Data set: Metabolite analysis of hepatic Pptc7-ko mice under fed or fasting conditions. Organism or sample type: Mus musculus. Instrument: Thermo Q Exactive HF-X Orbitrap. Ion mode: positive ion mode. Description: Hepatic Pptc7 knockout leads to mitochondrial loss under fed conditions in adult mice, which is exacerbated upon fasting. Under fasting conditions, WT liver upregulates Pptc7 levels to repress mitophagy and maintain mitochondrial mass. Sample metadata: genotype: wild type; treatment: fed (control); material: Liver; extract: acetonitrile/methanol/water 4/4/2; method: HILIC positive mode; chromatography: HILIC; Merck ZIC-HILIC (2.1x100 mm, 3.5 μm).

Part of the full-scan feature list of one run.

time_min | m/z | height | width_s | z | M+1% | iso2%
9.72 | 685.4342 | 7.7e5 | 39 | - | - | -
9.72 | 350.1008 | 3.5e5 | 4 | - | - | -
9.73 | 204.1339 | 4.3e6 | 6 | 1 | 7 | -
9.73 | 148.0342 | 7.5e5 | 5 | - | - | -
9.73 | 378.1321 | 4.5e5 | 4 | - | - | -
9.74 | 111.0918 | 5.5e5 | 6 | 1 | 9 | -
9.75 | 138.0551 | 1.1e6 | 8 | - | - | -
9.75 | 147.0761 | 5.8e5 | 5 | - | - | -
9.78 | 160.0340 | 1.5e6 | 5 | 1 | 5 | -
9.78 | 157.0969 | 1.2e6 | 6 | 1 | 9 | -
9.78 | 255.0647 | 6.6e5 | 4 | - | - | -
9.78 | 117.0678 | 4.0e5 | 4 | - | - | -
9.78 | 686.4374 | 3.8e5 | 36 | 1 | 28 | -
9.79 | 205.0250 | 2.4e6 | 5 | - | - | -
9.79 | 134.0810 | 7.2e5 | 5 | - | - | -
9.79 | 778.5152 | 5.9e5 | 5 | 1 | 63 | -
9.79 | 227.0067 | 5.0e5 | 5 | - | - | -
9.81 | 297.1439 | 1.5e6 | 8 | 1 | 16 | -
9.81 | 218.1746 | 9.1e5 | 6 | 1 | 10 | -
9.81 | 473.2638 | 4.1e5 | 30 | 1 | 31 | -
9.82 | 100.0872 | 6.9e5 | 6 | - | - | -
9.82 | 228.0861 | 4.8e5 | 7 | - | - | -
9.83 | 305.1200 | 1.2e6 | 6 | - | - | -
9.84 | 221.0029 | 5.0e5 | 6 | - | - | -
9.84 | 179.1176 | 4.0e5 | 20 | - | - | -
9.86 | 81.0452 | 1.2e6 | 8 | 1 | 5 | -
9.86 | 95.0607 | 1.1e6 | 12 | 1 | 5 | -
9.86 | 122.0713 | 8.4e5 | 4 | - | - | -
9.86 | 90.0917 | 6.7e5 | 15 | - | - | -
9.86 | 143.0813 | 5.8e5 | 6 | - | - | -
9.86 | 113.1074 | 4.3e5 | 40 | - | - | -
9.86 | 150.0944 | 3.5e5 | 37 | - | - | -
9.86 | 142.0627 | 3.5e5 | 8 | - | - | -
9.87 | 721.5055 | 1.3e6 | 28 | 1 | 49 | -
9.87 | 274.2734 | 9.8e5 | 36 | - | - | -
9.87 | 230.2474 | 5.8e5 | 34 | - | - | -
9.87 | 116.1070 | 5.6e5 | 35 | - | - | -
9.87 | 665.4591 | 3.4e5 | 42 | - | - | -
9.88 | 168.0766 | 2.3e6 | 9 | - | - | -
9.88 | 233.9144 | 8.3e5 | 8 | - | - | -
9.88 | 235.9125 | 6.6e5 | 9 | - | - | -
9.88 | 708.5107 | 5.3e5 | 31 | 1 | 54 | -
9.88 | 460.2685 | 3.9e5 | 18 | - | - | -
9.89 | 168.0434 | 4.4e6 | 4 | 1 | 3 | 4
9.89 | 190.0253 | 6.4e5 | 4 | - | - | -
9.89 | 101.0713 | 6.0e5 | 36 | - | - | -
9.90 | 100.0872 | 7.9e5 | 13 | - | - | -
9.90 | 105.0372 | 7.6e5 | 9 | - | - | -
9.90 | 130.1589 | 7.3e5 | 40 | - | - | -
9.90 | 153.0326 | 5.4e5 | 5 | - | - | -
9.91 | 169.0691 | 1.8e6 | 9 | 1 | 8 | -
9.91 | 261.1440 | 1.3e6 | 4 | - | - | -
9.91 | 124.0869 | 1.1e6 | 5 | - | - | -
9.91 | 159.0649 | 6.1e5 | 5 | - | - | -
9.91 | 74.0606 | 4.4e5 | 41 | - | - | -
9.92 | 288.2891 | 4.7e5 | 37 | - | - | -
9.93 | 176.1642 | 8.2e5 | 18 | 1 | 10 | -
9.93 | 120.0808 | 3.5e5 | 33 | - | - | -
9.94 | 132.0766 | 7.0e5 | 3 | 1 | 10 | -
9.94 | 129.1021 | 4.6e5 | 37 | - | - | -
9.95 | 291.1044 | 2.6e6 | 6 | 1 | 11 | -
9.95 | 98.9844 | 3.8e5 | 5 | - | - | -
9.97 | 359.1028 | 1.9e6 | 4 | 1 | 11 | -
9.97 | 269.0390 | 1.5e6 | 5 | - | - | -
9.97 | 186.1122 | 5.8e5 | 6 | 1 | 9 | -
9.97 | 381.0849 | 5.1e5 | 4 | - | - | -
9.97 | 145.0969 | 4.8e5 | 17 | - | - | -
9.97 | 173.0206 | 4.5e5 | 5 | - | - | -
9.97 | 106.0146 | 3.8e5 | 5 | - | - | -
9.98 | 157.0969 | 2.1e6 | 5 | 1 | 8 | -
9.98 | 132.0766 | 1.5e6 | 3 | 1 | 5 | -
9.98 | 241.0290 | 5.8e5 | 7 | - | - | -
9.99 | 136.0616 | 2.1e6 | 6 | 1 | 8 | -
9.99 | 189.1230 | 2.0e6 | 5 | 1 | 15 | -
9.99 | 588.1092 | 1.5e6 | 4 | 1 | 23 | 6
9.99 | 148.0965 | 1.5e6 | 9 | - | - | -
9.99 | 808.1447 | 1.5e6 | 3 | 1 | 34 | -
9.99 | 291.0209 | 6.0e5 | 5 | - | - | -
9.99 | 140.0105 | 5.5e5 | 5 | - | - | -
9.99 | 315.1080 | 4.4e5 | 3 | - | - | -
9.99 | 830.1264 | 4.0e5 | 4 | 1 | 33 | -
9.99 | 610.0913 | 3.7e5 | 4 | - | - | -
10.00 | 146.0809 | 2.0e6 | 5 | 1 | 6 | -
10.00 | 211.1048 | 7.4e5 | 3 | - | - | -
10.00 | 232.1538 | 5.7e5 | 9 | 1 | 16 | -
10.03 | 368.0937 | 3.4e6 | 4 | 1 | 13 | 9
10.03 | 768.5314 | 1.0e6 | 8 | 1 | 52 | -
10.03 | 248.1851 | 7.4e5 | 8 | 1 | 19 | -
10.03 | 390.0755 | 6.8e5 | 4 | - | - | -
10.04 | 169.9855 | 1.6e6 | 4 | - | - | -
10.04 | 305.0465 | 5.4e5 | 4 | - | - | -
10.04 | 211.0120 | 3.8e5 | 5 | - | - | -
10.05 | 273.1075 | 1.8e6 | 6 | - | - | -
10.05 | 190.1183 | 8.1e5 | 4 | - | - | -
10.05 | 111.0918 | 7.3e5 | 16 | - | - | -
10.05 | 97.0763 | 5.1e5 | 36 | - | - | -
10.06 | 143.0813 | 4.2e6 | 5 | - | - | -
10.06 | 307.0950 | 5.7e5 | 4 | - | - | -
10.06 | 130.1225 | 4.7e5 | 38 | - | - | -
10.07 | 127.0501 | 2.3e6 | 3 | - | - | -
10.07 | 161.0918 | 2.0e6 | 3 | - | - | -
10.07 | 246.0214 | 1.1e6 | 9 | - | - | -
10.07 | 138.0579 | 8.6e5 | 5 | - | - | -
10.07 | 157.0605 | 6.0e5 | 5 | - | - | -
10.08 | 302.0864 | 4.0e6 | 4 | 1 | 12 | -
10.08 | 398.0324 | 3.8e6 | 7 | - | - | -
10.08 | 134.0809 | 3.1e6 | 4 | - | - | -
10.08 | 212.0946 | 2.4e6 | 38 | 1 | 9 | -
10.08 | 189.0303 | 1.6e6 | 8 | - | - | -
10.08 | 774.0767 | 8.2e5 | 5 | - | - | -
10.08 | 330.0092 | 7.0e5 | 8 | - | - | -
10.08 | 147.0220 | 6.1e5 | 3 | - | - | -
10.08 | 270.0096 | 5.8e5 | 6 | - | - | -
10.08 | 413.9967 | 5.7e5 | 6 | - | - | -
10.08 | 524.0490 | 5.5e5 | 6 | - | - | -
10.08 | 273.0178 | 5.2e5 | 6 | - | - | -
10.08 | 144.0653 | 4.6e5 | 7 | - | - | -
10.08 | 183.0430 | 3.8e5 | 2 | - | - | -
10.08 | 230.0440 | 3.5e5 | 9 | - | - | -
10.09 | 126.1135 | 2.1e6 | 4 | - | - | -
10.09 | 125.9292 | 2.0e6 | 2 | - | - | -
10.09 | 203.9319 | 1.4e6 | 2 | - | - | -
10.09 | 234.0764 | 9.6e5 | 3 | - | - | -
10.09 | 648.0613 | 9.2e5 | 6 | - | - | -
10.09 | 395.0240 | 4.2e5 | 5 | - | - | -
10.10 | 775.0722 | 1.4e6 | 6 | 1 | 22 | -
10.10 | 163.9775 | 6.8e5 | 8 | - | - | -
10.10 | 354.0783 | 4.4e5 | 4 | - | - | -
10.11 | 203.9689 | 4.8e5 | 3 | - | - | -
10.11 | 950.6054 | 3.4e5 | 4 | - | - | -
10.12 | 773.0757 | 4.1e6 | 6 | - | - | -
10.12 | 149.0377 | 8.7e5 | 7 | - | - | -
10.12 | 939.6136 | 5.8e5 | 2 | - | - | -
10.12 | 697.1004 | 5.6e5 | 3 | - | - | -
10.12 | 80.9643 | 4.9e5 | 5 | - | - | -
10.12 | 698.0982 | 4.6e5 | 2 | - | - | -
10.13 | 127.0188 | 3.0e6 | 6 | - | - | -
10.13 | 518.0916 | 2.5e6 | 5 | 1 | 18 | 25
10.13 | 813.6009 | 1.2e6 | 3 | 1 | 53 | -
10.13 | 822.1145 | 1.1e6 | 3 | - | - | -
10.13 | 125.6762 | 1.0e6 | 5 | - | - | -
10.13 | 525.0429 | 9.4e5 | 6 | - | - | -
10.13 | 688.5856 | 9.2e5 | 3 | 1 | 48 | -
10.13 | 699.5774 | 7.7e5 | 4 | 1 | 54 | -
10.13 | 630.0735 | 7.6e5 | 2 | - | - | -
10.13 | 393.0768 | 7.4e5 | 5 | - | - | -
10.13 | 168.0477 | 7.4e5 | 7 | - | - | -
10.13 | 168.0449 | 7.3e5 | 5 | - | - | -
10.13 | 768.1190 | 6.1e5 | 4 | - | - | -
10.13 | 400.0283 | 6.0e5 | 6 | - | - | -
10.13 | 252.0332 | 5.5e5 | 4 | - | - | -
10.13 | 877.6076 | 5.1e5 | 3 | - | - | -
10.13 | 876.6090 | 4.8e5 | 3 | - | - | -
10.13 | 938.6133 | 4.6e5 | 3 | - | - | -
10.13 | 637.0694 | 4.4e5 | 5 | - | - | -
10.14 | 332.1442 | 6.3e5 | 4 | - | - | -
10.16 | 663.1178 | 1.2e6 | 3 | - | - | -
10.16 | 275.0688 | 7.0e5 | 3 | - | - | -
10.16 | 538.1030 | 6.7e5 | 3 | - | - | -
10.16 | 407.2380 | 4.5e5 | 4 | - | - | -
10.17 | 126.0549 | 2.6e6 | 9 | - | - | -
10.17 | 413.0890 | 9.6e5 | 5 | - | - | -
10.17 | 100.1120 | 4.5e5 | 7 | - | - | -
10.17 | 310.1127 | 4.4e5 | 4 | - | - | -
10.18 | 144.1017 | 3.8e6 | 8 | - | - | -
10.18 | 372.0827 | 2.6e6 | 4 | 1 | 15 | -
10.18 | 204.8392 | 2.2e6 | 3 | - | - | -
10.18 | 203.4100 | 2.2e6 | 4 | - | - | -
10.19 | 168.0322 | 3.2e6 | 5 | - | - | -
10.19 | 252.0534 | 1.2e6 | 5 | - | - | -
10.19 | 282.0996 | 1.0e6 | 4 | - | - | -
10.19 | 560.0850 | 6.7e5 | 4 | - | - | -
10.19 | 305.3026 | 4.4e5 | 2 | - | - | -
10.19 | 378.1323 | 4.3e5 | 4 | - | - | -
10.19 | 366.1323 | 3.5e5 | 2 | - | - | -
10.20 | 575.1407 | 2.1e6 | 4 | 1 | 26 | -
10.20 | 596.0758 | 2.0e6 | 3 | 1 | 16 | -
10.20 | 367.1491 | 1.5e6 | 4 | 1 | 22 | -
10.20 | 861.1601 | 8.9e5 | 2 | - | - | -
10.20 | 326.0301 | 5.3e5 | 4 | - | - | -
10.20 | 146.0921 | 3.5e5 | 5 | - | - | -
10.21 | 204.3119 | 2.7e6 | 4 | - | - | -
10.21 | 203.9317 | 1.9e6 | 4 | - | - | -
10.21 | 117.0659 | 1.0e6 | 4 | - | - | -
10.21 | 203.9365 | 8.2e5 | 9 | - | - | -
10.21 | 597.1228 | 4.6e5 | 3 | - | - | -
10.21 | 84.0812 | 4.4e5 | 9 | - | - | -
10.21 | 144.0653 | 3.6e5 | 4 | - | - | -
10.22 | 127.0501 | 3.2e6 | 2 | - | - | -
10.22 | 188.1026 | 2.0e6 | 4 | - | - | -
10.22 | 148.0966 | 1.8e6 | 4 | - | - | -
10.22 | 160.1079 | 8.3e5 | 4 | - | - | -
10.22 | 161.0918 | 7.9e5 | 3 | - | - | -
10.22 | 122.0713 | 6.9e5 | 2 | - | - | -
10.22 | 332.0378 | 6.0e5 | 5 | - | - | -
10.22 | 297.1052 | 3.4e5 | 2 | - | - | -
10.23 | 74.0970 | 2.5e6 | 18 | - | - | -
10.23 | 346.2218 | 1.1e6 | 4 | 1 | 18 | -
10.23 | 81.0452 | 1.1e6 | 6 | - | - | -
10.23 | 116.1070 | 5.3e5 | 3 | - | - | -
